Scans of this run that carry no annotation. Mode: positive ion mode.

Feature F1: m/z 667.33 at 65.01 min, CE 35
287.09:2 305.13:2 347.07:2 363.10:27 365.11:100 547.30:2

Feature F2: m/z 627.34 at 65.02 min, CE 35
255.54:8 301.34:10 305.25:8 319.55:9 327.37:14 393.18:24 419.24:26 423.11:8 428.44:12 429.30:8 447.20:64 465.20:100 469.05:22 473.67:10 475.12:32 523.25:16 584.46:12 585.43:33 591.82:8 595.41:32 609.42:59 618.23:18

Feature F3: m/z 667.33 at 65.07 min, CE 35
347.07:2 363.05:24 365.21:100 547.30:2

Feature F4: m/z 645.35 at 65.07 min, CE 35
209.07:16 243.92:26 315.26:15 346.08:34 354.98:25 364.16:36 382.59:26 391.80:26 404.94:21 412.01:19 424.07:19 484.21:15 492.98:18 511.64:30 560.48:19 574.42:15 580.65:15 604.29:23 610.55:54 611.47:16 628.19:100 629.28:33

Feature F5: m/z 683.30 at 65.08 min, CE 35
226.74:2 234.96:3 256.33:5 261.00:6 320.72:3 341.35:3 359.35:7 363.12:5 379.03:13 381.15:25 401.15:3 527.22:4 545.41:4 546.40:3 563.16:100 623.36:6 647.36:2 665.38:8

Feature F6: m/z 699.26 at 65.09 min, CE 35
277.00:72 336.85:37 357.10:6 379.01:12 395.03:3 396.89:49 416.31:4 471.11:4 536.78:12 537.51:5 578.50:22 579.18:100 639.15:6 663.27:7 680.54:4 681.25:27

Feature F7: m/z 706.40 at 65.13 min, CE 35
198.79:21 209.04:27 217.24:28 239.20:39 291.30:18 292.73:28 309.35:35 316.21:50 325.21:22 327.29:42 335.02:20 345.13:99 363.19:48 447.08:26 491.12:38 499.81:17 515.81:33 635.44:17 645.32:21 647.05:21 674.85:17 688.29:100

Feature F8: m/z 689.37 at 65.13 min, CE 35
238.32:25 316.29:82 361.27:28 367.32:24 381.42:29 397.15:42 451.37:43 460.46:34 471.72:25 483.40:35 485.97:48 526.90:33 543.10:58 603.54:26 607.70:67 613.38:40 617.31:38 645.49:49 652.08:26 654.92:29 668.67:100 671.56:81

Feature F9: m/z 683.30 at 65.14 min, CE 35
200.73:7 220.90:6 236.84:5 287.37:6 303.06:6 315.61:6 316.26:8 362.99:12 379.29:6 381.15:89 401.18:5 469.29:5 481.08:6 550.74:8 563.33:100 584.47:5 602.44:6 625.72:4 639.45:10 650.22:16 651.40:6 665.24:25

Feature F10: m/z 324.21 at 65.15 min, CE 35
212.10:3 268.14:100

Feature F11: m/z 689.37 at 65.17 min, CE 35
243.21:22 293.46:33 309.10:32 315.23:16 316.18:42 379.13:19 381.32:19 389.56:17 397.18:23 407.36:17 434.13:19 490.15:27 507.10:19 509.37:14 527.43:35 543.10:100 554.55:19 590.32:17 615.97:14 653.07:20 669.16:28 671.24:57

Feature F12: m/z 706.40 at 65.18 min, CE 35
217.22:100 227.30:35 239.16:78 257.24:58 289.20:51 293.08:95 303.30:25 316.23:24 327.36:48 345.16:62 363.24:57 380.98:27 455.05:49 464.13:34 471.80:32 491.26:29 509.09:39 670.92:28 687.77:73 688.40:73 690.30:22 696.88:27

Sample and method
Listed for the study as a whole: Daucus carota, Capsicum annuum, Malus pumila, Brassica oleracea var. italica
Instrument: LTQ-FT (Thermo Fisher Scientific)
This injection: organism: Capsicum annuum; isolate: KDRI2022_SE62_KP008; tissue: fruit
Project: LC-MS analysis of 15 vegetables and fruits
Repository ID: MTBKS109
